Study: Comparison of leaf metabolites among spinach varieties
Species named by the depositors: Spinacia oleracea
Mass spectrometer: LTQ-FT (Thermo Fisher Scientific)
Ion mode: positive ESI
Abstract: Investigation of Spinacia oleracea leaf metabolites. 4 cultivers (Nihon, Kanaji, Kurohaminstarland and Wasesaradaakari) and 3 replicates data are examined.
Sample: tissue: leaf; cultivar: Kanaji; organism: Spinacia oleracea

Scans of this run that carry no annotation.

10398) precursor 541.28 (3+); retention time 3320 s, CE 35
404.79 [1]
456.25 [2]
474.70 [2]
482.03 [2]
491.33 [15]
497.61 [4]
498.27 [1]
509.68 [9]
520.09 [1]
525.77 [5]
529.15 [1]
582.85 [3]
626.30 [2]
680.16 [4]
736.51 [100]
737.43 [3]

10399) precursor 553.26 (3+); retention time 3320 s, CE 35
425.88 [42]
456.98 [34]
468.19 [27]
532.31 [23]
533.67 [34]
538.26 [34]
541.74 [68]
575.48 [69]
621.81 [36]
622.87 [32]
631.75 [81]
632.55 [40]
668.00 [25]
676.19 [37]
676.98 [39]
690.23 [100]
690.85 [93]
691.46 [28]
701.52 [40]
732.76 [36]
733.42 [26]
747.02 [29]

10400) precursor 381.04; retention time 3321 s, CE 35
312.04 [39]
312.95 [100]

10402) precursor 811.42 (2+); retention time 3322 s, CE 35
308.17 [3]
666.09 [12]
679.78 [27]
680.49 [34]
722.38 [6]
723.08 [9]
727.73 [5]
736.59 [100]
737.38 [15]
788.10 [19]
788.95 [4]
792.72 [3]
793.57 [8]
801.64 [3]
994.33 [3]
1065.46 [7]
1066.53 [5]
1164.49 [16]
1165.51 [12]
1166.56 [3]
1221.53 [6]
1222.54 [4]

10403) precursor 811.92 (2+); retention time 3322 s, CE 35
665.92 [4]
666.72 [15]
680.17 [28]
680.97 [51]
722.79 [8]
723.52 [12]
728.13 [5]
728.81 [3]
736.78 [54]
737.52 [100]
788.95 [27]
793.82 [7]
794.57 [8]
1065.49 [4]
1066.46 [5]
1067.44 [5]
1164.62 [8]
1165.57 [13]
1166.53 [16]
1167.64 [4]
1222.49 [6]
1223.60 [9]

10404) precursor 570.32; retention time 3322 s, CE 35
408.38 [3]
440.42 [1]
449.01 [2]
482.77 [3]
483.41 [1]
492.06 [6]
506.06 [7]
539.60 [7]
541.50 [100]
548.38 [1]
561.51 [12]

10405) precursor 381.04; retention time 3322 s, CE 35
311.98 [34]
313.00 [100]

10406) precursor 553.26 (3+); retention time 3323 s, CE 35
332.67 [14]
451.28 [26]
456.96 [45]
460.78 [21]
481.53 [24]
490.60 [12]
527.46 [13]
528.35 [14]
533.42 [17]
538.17 [15]
541.90 [46]
575.17 [20]
575.79 [17]
621.65 [16]
622.96 [13]
631.81 [49]
632.54 [29]
668.49 [13]
676.68 [20]
690.50 [100]
701.23 [22]
702.21 [17]

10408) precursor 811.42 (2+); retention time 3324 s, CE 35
666.24 [14]
666.93 [6]
679.83 [9]
680.45 [57]
681.37 [3]
722.81 [18]
723.60 [3]
727.74 [5]
728.48 [5]
736.77 [100]
737.45 [30]
788.52 [20]
793.57 [10]
802.13 [3]
995.43 [5]
1065.40 [5]
1066.46 [6]
1164.58 [9]
1165.49 [18]
1166.53 [4]
1221.66 [5]
1222.61 [8]

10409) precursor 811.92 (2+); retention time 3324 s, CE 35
666.17 [7]
666.96 [15]
680.16 [26]
680.92 [51]
723.13 [17]
728.19 [4]
728.93 [4]
736.64 [35]
737.44 [100]
738.34 [4]
788.73 [22]
789.41 [9]
793.79 [5]
794.52 [10]
1066.48 [7]
1067.42 [6]
1164.59 [6]
1165.53 [13]
1166.53 [15]
1167.62 [4]
1222.57 [4]
1223.53 [8]

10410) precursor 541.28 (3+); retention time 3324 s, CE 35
456.14 [2]
481.76 [1]
491.32 [12]
497.78 [6]
509.66 [9]
525.64 [4]
529.28 [1]
582.63 [2]
626.36 [2]
680.06 [5]
736.50 [100]
737.45 [3]

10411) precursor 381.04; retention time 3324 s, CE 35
311.98 [32]
312.95 [100]

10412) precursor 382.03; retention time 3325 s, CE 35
313.89 [100]

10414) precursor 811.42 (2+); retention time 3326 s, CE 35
665.78 [4]
666.52 [19]
680.18 [58]
680.93 [22]
722.71 [17]
723.44 [7]
728.14 [9]
736.77 [100]
737.47 [32]
787.74 [4]
788.39 [17]
789.05 [8]
793.70 [10]
995.49 [4]
1065.38 [5]
1066.46 [6]
1164.51 [11]
1165.49 [18]
1166.49 [6]
1221.64 [4]
1222.55 [7]
1223.54 [4]

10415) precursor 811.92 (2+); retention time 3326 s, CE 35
665.97 [4]
666.98 [9]
680.56 [61]
681.48 [10]
722.67 [9]
723.59 [14]
728.48 [4]
736.47 [16]
737.23 [100]
737.92 [20]
789.02 [24]
793.97 [8]
794.61 [5]
802.50 [4]
1066.51 [5]
1067.46 [6]
1164.72 [6]
1165.77 [11]
1166.55 [10]
1167.48 [6]
1222.51 [5]
1223.53 [7]

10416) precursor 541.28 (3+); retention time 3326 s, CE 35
474.78 [1]
491.27 [11]
491.90 [2]
497.93 [4]
509.71 [6]
519.02 [1]
525.39 [7]
529.33 [1]
582.65 [3]
626.35 [1]
680.02 [4]
736.55 [100]
737.40 [11]
808.38 [2]

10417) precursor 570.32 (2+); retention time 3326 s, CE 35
408.27 [3]
440.23 [1]
448.75 [1]
449.42 [2]
482.97 [5]
491.87 [5]
506.03 [7]
513.20 [1]
539.56 [8]
541.49 [100]
548.28 [2]
561.52 [13]
872.44 [1]

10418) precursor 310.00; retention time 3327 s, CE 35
175.05 [3]
177.09 [6]
180.15 [1]
202.06 [8]
203.97 [17]
208.13 [3]
209.10 [5]
210.14 [3]
211.19 [3]
218.11 [2]
225.05 [3]
240.07 [3]
244.04 [27]
245.22 [6]
246.08 [51]
247.15 [6]
267.94 [43]
281.96 [100]

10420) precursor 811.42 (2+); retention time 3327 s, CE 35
666.25 [16]
666.97 [4]
671.57 [3]
680.17 [54]
680.97 [12]
722.34 [3]
723.00 [13]
727.99 [7]
736.72 [100]
737.47 [28]
788.27 [18]
788.93 [6]
793.61 [9]
802.03 [3]
994.47 [3]
1065.38 [4]
1066.49 [9]
1164.65 [11]
1165.54 [14]
1166.48 [5]
1221.72 [5]
1222.61 [7]

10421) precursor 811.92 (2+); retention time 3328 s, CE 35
308.24 [3]
666.09 [7]
666.78 [13]
672.14 [4]
680.16 [31]
680.92 [52]
723.16 [21]
728.63 [6]
736.88 [68]
737.55 [100]
788.90 [33]
794.08 [20]
995.35 [3]
996.49 [3]
1066.46 [7]
1067.54 [7]
1164.65 [8]
1165.56 [12]
1166.51 [19]
1167.52 [5]
1222.54 [5]
1223.50 [9]

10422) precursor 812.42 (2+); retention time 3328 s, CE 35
666.41 [9]
667.32 [11]
680.46 [40]
681.44 [43]
722.98 [9]
724.03 [15]
729.13 [5]
737.03 [62]
737.91 [100]
789.30 [29]
790.03 [5]
794.25 [5]
794.96 [10]
1066.50 [5]
1067.52 [4]
1068.44 [4]
1165.53 [8]
1166.55 [13]
1167.57 [14]
1222.43 [4]
1223.57 [4]
1224.51 [4]

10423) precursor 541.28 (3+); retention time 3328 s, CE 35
404.92 [2]
456.23 [2]
482.07 [2]
491.29 [12]
497.77 [5]
509.66 [12]
524.97 [2]
525.66 [5]
529.28 [1]
582.76 [2]
626.22 [2]
680.02 [5]
736.49 [100]
737.41 [1]
808.32 [1]

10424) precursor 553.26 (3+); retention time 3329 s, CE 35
425.63 [25]
451.28 [26]
456.97 [47]
461.03 [21]
481.07 [37]
529.63 [24]
533.99 [25]
538.53 [35]
541.81 [72]
575.39 [63]
621.73 [35]
622.67 [21]
631.98 [100]
676.47 [89]
677.75 [24]
681.55 [23]
690.25 [97]
690.96 [90]
701.31 [33]
702.05 [30]
733.04 [45]
746.98 [30]

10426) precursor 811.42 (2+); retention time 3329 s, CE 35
308.12 [3]
666.17 [17]
667.04 [4]
680.21 [56]
680.95 [15]
722.69 [13]
723.44 [4]
728.11 [6]
736.75 [100]
737.42 [23]
788.53 [23]
793.21 [5]
793.93 [9]
994.41 [3]
995.45 [4]
1065.35 [4]
1066.40 [7]
1164.57 [10]
1165.49 [18]
1166.51 [6]
1221.86 [6]
1222.60 [7]

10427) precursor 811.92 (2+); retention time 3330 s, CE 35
666.26 [8]
666.89 [15]
680.15 [27]
680.95 [56]
722.62 [4]
723.42 [17]
728.62 [6]
736.72 [42]
737.51 [100]
738.42 [4]
788.90 [27]
794.09 [15]
794.93 [3]
802.35 [5]
1066.52 [6]
1067.51 [5]
1164.60 [7]
1165.66 [12]
1166.55 [16]
1167.56 [4]
1222.73 [5]
1223.57 [8]

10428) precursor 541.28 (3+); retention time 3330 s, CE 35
406.82 [1]
456.29 [2]
482.15 [2]
491.43 [9]
497.82 [5]
509.81 [10]
525.52 [2]
529.17 [2]
582.93 [3]
626.41 [2]
679.77 [4]
680.52 [3]
736.58 [100]
737.46 [6]
808.37 [1]

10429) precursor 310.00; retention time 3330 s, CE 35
175.10 [2]
176.98 [5]
180.18 [2]
202.11 [9]
204.08 [17]
208.13 [5]
209.13 [5]
210.21 [2]
211.24 [3]
225.03 [1]
240.09 [2]
244.06 [24]
245.10 [6]
246.03 [49]
247.09 [7]
267.95 [45]
282.09 [100]

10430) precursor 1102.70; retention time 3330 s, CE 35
339.34 [7]
485.25 [14]
486.24 [25]
487.19 [5]
504.24 [7]
505.17 [3]
536.23 [3]
598.92 [4]
607.28 [5]
608.30 [13]
647.31 [17]
648.28 [34]
665.35 [75]
666.27 [100]
713.51 [4]
876.31 [4]
892.41 [6]
893.40 [15]
971.48 [6]
1044.51 [25]
1074.59 [3]
1084.59 [60]

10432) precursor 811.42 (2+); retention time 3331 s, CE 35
665.99 [4]
666.60 [8]
680.17 [43]
681.03 [14]
722.87 [14]
723.56 [5]
727.76 [5]
728.62 [3]
736.93 [100]
788.36 [16]
788.96 [9]
793.55 [8]
802.07 [4]
995.48 [4]
1065.53 [5]
1066.43 [5]
1164.51 [7]
1165.48 [10]
1166.49 [5]
1221.76 [4]
1222.54 [5]
1223.59 [3]

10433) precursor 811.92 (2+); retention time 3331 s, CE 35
666.19 [6]
667.00 [12]
680.58 [53]
681.43 [11]
722.45 [4]
723.36 [11]
737.13 [100]
737.96 [18]
788.52 [3]
789.21 [23]
793.77 [5]
794.43 [5]
802.71 [3]
1065.44 [3]
1066.45 [7]
1067.41 [5]
1164.64 [5]
1165.56 [7]
1166.52 [12]
1167.45 [3]
1222.66 [3]
1223.57 [7]

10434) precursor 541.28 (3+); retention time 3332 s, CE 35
404.95 [1]
453.62 [1]
456.18 [1]
491.27 [13]
497.71 [4]
509.64 [10]
525.62 [5]
582.80 [2]
626.37 [2]
679.97 [5]
736.50 [100]
737.38 [1]
808.40 [1]

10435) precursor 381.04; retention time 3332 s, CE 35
311.96 [31]
312.97 [100]

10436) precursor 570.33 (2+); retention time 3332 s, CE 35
408.20 [1]
408.88 [1]
440.06 [1]
449.01 [2]
483.01 [5]
491.72 [3]
492.42 [2]
506.01 [8]
539.59 [6]
541.51 [100]
548.33 [2]
561.55 [13]
872.38 [1]

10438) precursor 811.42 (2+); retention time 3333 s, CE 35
666.10 [16]
666.90 [6]
680.34 [69]
681.27 [5]
714.96 [3]
722.83 [16]
723.60 [4]
728.49 [5]
736.72 [100]
737.51 [41]
788.51 [27]
793.51 [11]
794.48 [4]
995.43 [5]
1065.45 [5]
1066.55 [11]
1164.58 [8]
1165.49 [16]
1166.54 [8]
1221.62 [4]
1222.53 [11]
1223.55 [4]

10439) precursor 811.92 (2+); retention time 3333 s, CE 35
666.19 [8]
666.83 [11]
667.46 [3]
680.25 [26]
681.07 [46]
722.92 [8]
723.59 [12]
728.20 [5]
729.00 [4]
736.65 [34]
737.43 [100]
788.92 [26]
793.85 [6]
794.62 [6]
995.54 [3]
1066.51 [4]
1067.50 [5]
1164.54 [5]
1165.54 [12]
1166.55 [13]
1222.48 [4]
1223.51 [8]

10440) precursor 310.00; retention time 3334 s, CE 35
175.15 [3]
177.10 [6]
180.12 [2]
182.17 [1]
202.12 [8]
204.02 [19]
208.08 [5]
209.10 [6]
210.08 [4]
211.17 [3]
217.89 [2]
225.07 [1]
240.10 [2]
244.12 [30]
245.08 [5]
246.05 [64]
247.09 [7]
267.95 [55]
281.98 [100]

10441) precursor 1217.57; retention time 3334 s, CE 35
1103.85 [48]
1146.01 [100]
1158.19 [37]

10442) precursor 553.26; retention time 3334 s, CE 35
421.22 [29]
425.82 [21]
451.44 [21]
456.93 [35]
460.61 [26]
467.93 [37]
468.54 [18]
481.55 [40]
489.25 [27]
490.24 [17]
492.45 [18]
504.39 [25]
508.43 [21]
518.47 [24]
527.50 [36]
528.44 [18]
529.49 [48]
532.22 [21]
533.66 [70]
538.45 [34]
539.45 [21]
541.93 [100]

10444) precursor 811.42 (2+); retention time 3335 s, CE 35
666.25 [16]
667.07 [4]
680.22 [50]
680.98 [15]
722.79 [14]
723.41 [5]
728.42 [8]
736.76 [100]
737.41 [30]
788.51 [26]
793.30 [4]
793.91 [9]
994.45 [3]
995.43 [4]
1065.43 [3]
1066.49 [9]
1164.45 [9]
1165.54 [17]
1166.58 [5]
1221.55 [6]
1222.50 [8]
1223.54 [3]

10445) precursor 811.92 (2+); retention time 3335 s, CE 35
666.15 [10]
666.98 [15]
680.20 [39]
680.90 [63]
722.72 [7]
723.49 [17]
728.13 [7]
728.79 [5]
736.88 [92]
737.55 [100]
788.71 [29]
789.44 [8]
794.12 [21]
802.48 [5]
1065.41 [4]
1066.44 [8]
1067.46 [9]
1164.62 [10]
1165.56 [15]
1166.55 [20]
1222.59 [7]
1223.50 [9]

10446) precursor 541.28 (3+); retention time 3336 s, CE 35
404.81 [1]
456.25 [2]
481.95 [1]
491.29 [12]
497.65 [4]
498.35 [1]
509.65 [10]
525.48 [5]
582.75 [2]
626.38 [2]
680.00 [7]
736.52 [100]
737.41 [4]
808.41 [1]

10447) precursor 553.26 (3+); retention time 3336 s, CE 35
426.10 [21]
457.07 [21]
468.09 [13]
481.12 [14]
529.51 [14]
533.46 [20]
538.43 [16]
541.72 [34]
575.40 [31]
621.91 [25]
631.78 [39]
632.43 [24]
668.63 [13]
676.27 [20]
676.93 [14]
681.58 [19]
690.50 [100]
691.40 [12]
701.47 [24]
732.80 [16]
733.59 [15]
747.01 [15]

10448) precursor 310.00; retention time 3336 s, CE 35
175.00 [2]
177.00 [6]
180.19 [2]
182.16 [1]
201.99 [8]
204.01 [19]
208.13 [5]
209.22 [5]
210.27 [4]
211.13 [3]
218.18 [2]
225.07 [2]
240.08 [2]
244.05 [28]
245.02 [5]
246.07 [57]
247.13 [9]
267.97 [52]
281.98 [100]

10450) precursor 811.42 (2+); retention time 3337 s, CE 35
538.30 [3]
666.34 [14]
680.17 [49]
680.92 [21]
722.94 [18]
727.91 [5]
736.75 [100]
737.47 [29]
780.04 [3]
788.42 [17]
789.10 [5]
793.27 [7]
793.97 [8]
995.43 [3]
1065.48 [5]
1066.46 [7]
1067.44 [3]
1164.58 [9]
1165.59 [21]
1166.63 [6]
1221.51 [3]
1222.58 [9]

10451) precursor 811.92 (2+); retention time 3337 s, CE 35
666.14 [6]
666.96 [9]
680.11 [19]
680.91 [48]
723.12 [12]
723.88 [5]
728.76 [4]
737.14 [100]
737.93 [20]
788.94 [18]
794.08 [10]
995.47 [3]
1065.48 [3]
1066.41 [4]
1067.51 [6]
1164.48 [4]
1165.50 [9]
1166.51 [13]
1167.43 [4]
1221.70 [3]
1222.66 [4]
1223.70 [5]

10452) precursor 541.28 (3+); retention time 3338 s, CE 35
456.24 [1]
474.88 [1]
482.10 [4]
491.35 [14]
497.74 [4]
509.62 [11]
519.42 [1]
524.89 [1]
525.67 [6]
626.35 [1]
679.77 [4]
680.47 [2]
736.52 [100]
737.47 [4]
808.42 [1]

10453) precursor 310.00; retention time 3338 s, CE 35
175.01 [3]
177.04 [6]
180.18 [2]
182.21 [1]
202.13 [9]
204.03 [20]
208.10 [4]
209.10 [8]
210.11 [2]
211.08 [4]
218.09 [1]
225.13 [2]
240.04 [2]
244.09 [29]
245.15 [8]
246.07 [59]
247.13 [8]
267.95 [52]
281.99 [100]

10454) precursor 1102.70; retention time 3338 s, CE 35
339.13 [9]
391.04 [7]
485.21 [22]
486.25 [13]
487.36 [5]
505.34 [10]
514.29 [4]
607.21 [16]
608.33 [14]
633.26 [6]
647.29 [24]
648.34 [33]
665.27 [99]
666.25 [100]
892.13 [16]
893.37 [10]
971.29 [10]
989.62 [11]
1044.29 [31]
1044.98 [4]
1074.66 [8]
1084.44 [49]

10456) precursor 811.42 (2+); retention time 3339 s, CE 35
308.18 [3]
666.22 [14]
667.15 [7]
680.24 [56]
680.94 [13]
722.93 [15]
728.06 [7]
736.76 [100]
737.45 [35]
780.42 [4]
788.46 [21]
793.19 [4]
793.93 [8]
994.47 [4]
995.45 [4]
1065.60 [6]
1066.55 [7]
1164.53 [8]
1165.51 [19]
1166.51 [8]
1221.73 [5]
1222.54 [9]

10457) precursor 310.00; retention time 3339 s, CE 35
175.05 [3]
177.05 [7]
180.19 [3]
202.10 [11]
204.00 [19]
208.08 [5]
209.22 [5]
210.17 [3]
211.25 [2]
225.03 [3]
240.00 [2]
242.05 [1]
244.06 [24]
245.18 [8]
246.06 [54]
247.13 [7]
268.01 [50]
282.02 [100]

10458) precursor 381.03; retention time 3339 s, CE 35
312.01 [31]
312.98 [100]

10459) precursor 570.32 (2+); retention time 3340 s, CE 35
408.17 [2]
408.93 [1]
440.35 [2]
449.18 [4]
457.81 [2]
482.99 [5]
492.21 [5]
506.11 [10]
527.52 [1]
539.52 [7]
541.53 [100]
548.24 [1]
548.91 [2]
561.56 [15]
872.42 [2]

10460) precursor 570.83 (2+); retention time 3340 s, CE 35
408.29 [2]
408.95 [1]
440.19 [2]
449.12 [2]
482.70 [2]
483.45 [3]
491.98 [6]
505.95 [6]
506.97 [2]
539.58 [7]
541.51 [100]
542.38 [9]
561.54 [13]
562.43 [2]
872.42 [1]

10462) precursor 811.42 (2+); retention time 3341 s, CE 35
308.27 [3]
666.15 [12]
666.83 [6]
679.92 [18]
680.57 [50]
722.30 [3]
722.91 [13]
727.69 [3]
728.35 [3]
736.77 [100]
737.44 [26]
788.49 [21]
793.77 [11]
994.47 [4]
1065.44 [5]
1066.58 [7]
1164.53 [11]
1165.50 [18]
1166.50 [6]
1221.68 [4]
1222.55 [8]
1223.63 [4]

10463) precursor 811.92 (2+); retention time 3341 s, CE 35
308.23 [4]
666.24 [4]
666.97 [12]
680.17 [29]
680.91 [50]
681.75 [3]
722.63 [4]
723.33 [11]
728.48 [9]
736.75 [53]
737.49 [100]
788.96 [33]
794.03 [11]
995.48 [3]
1066.44 [5]
1067.45 [6]
1164.48 [6]
1165.58 [12]
1166.56 [14]
1167.56 [3]
1222.52 [8]
1223.50 [7]

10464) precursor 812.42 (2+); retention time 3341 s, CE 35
666.23 [6]
667.07 [17]
680.56 [41]
681.24 [36]
681.89 [13]
723.05 [13]
723.89 [17]
728.60 [5]
737.04 [59]
737.86 [100]
738.48 [19]
789.30 [26]
790.02 [5]
794.33 [9]
794.95 [14]
803.16 [6]
1067.44 [5]
1165.58 [14]
1166.66 [17]
1167.55 [12]
1223.53 [7]
1224.53 [6]

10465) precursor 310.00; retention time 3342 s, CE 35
175.05 [3]
177.08 [6]
180.10 [2]
182.12 [1]
202.09 [9]
204.03 [19]
208.20 [4]
209.24 [6]
210.24 [3]
211.20 [3]
224.93 [3]
240.01 [3]
242.07 [1]
244.15 [27]
245.33 [11]
246.08 [57]
247.15 [9]
267.97 [50]
281.96 [100]

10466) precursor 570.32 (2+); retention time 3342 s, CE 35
408.23 [2]
408.86 [1]
449.05 [2]
482.97 [6]
492.01 [5]
505.74 [6]
506.42 [3]
539.30 [3]
539.94 [3]
541.47 [100]
548.36 [2]
561.29 [8]
561.95 [5]

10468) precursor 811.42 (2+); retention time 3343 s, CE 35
308.27 [3]
666.36 [18]
671.57 [4]
680.21 [50]
680.88 [11]
681.55 [3]
722.92 [17]
728.17 [8]
736.73 [100]
737.43 [28]
788.24 [13]
789.01 [10]
793.80 [6]
995.50 [3]
1065.54 [4]
1066.52 [8]
1164.58 [8]
1165.51 [17]
1166.56 [4]
1221.43 [3]
1222.55 [9]
1223.61 [3]

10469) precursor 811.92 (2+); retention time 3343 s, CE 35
666.24 [9]
666.87 [10]
680.15 [29]
680.93 [47]
723.12 [16]
723.97 [4]
728.24 [6]
728.90 [4]
736.68 [43]
737.47 [100]
788.90 [26]
794.03 [10]
802.47 [4]
1065.41 [3]
1066.40 [6]
1067.51 [7]
1164.53 [5]
1165.49 [12]
1166.49 [16]
1167.59 [4]
1222.55 [6]
1223.49 [6]

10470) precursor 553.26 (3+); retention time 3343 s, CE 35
426.08 [21]
451.35 [35]
457.00 [23]
481.27 [16]
490.11 [18]
505.13 [22]
529.49 [23]
533.60 [45]
538.35 [22]
541.70 [57]
575.20 [34]
576.06 [18]
631.73 [25]
632.70 [31]
676.53 [50]
681.83 [32]
690.24 [100]
690.99 [64]
724.08 [17]
732.77 [25]
733.53 [23]
746.99 [22]

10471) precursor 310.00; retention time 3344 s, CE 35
175.02 [4]
177.19 [5]
180.08 [3]
202.09 [9]
203.17 [1]
204.02 [19]
208.22 [4]
209.23 [6]
210.19 [1]
211.15 [3]
218.13 [1]
225.05 [2]
240.06 [3]
244.06 [31]
245.08 [7]
246.09 [59]
247.10 [8]
267.93 [53]
282.00 [100]

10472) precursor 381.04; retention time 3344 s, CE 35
311.99 [35]
312.95 [100]
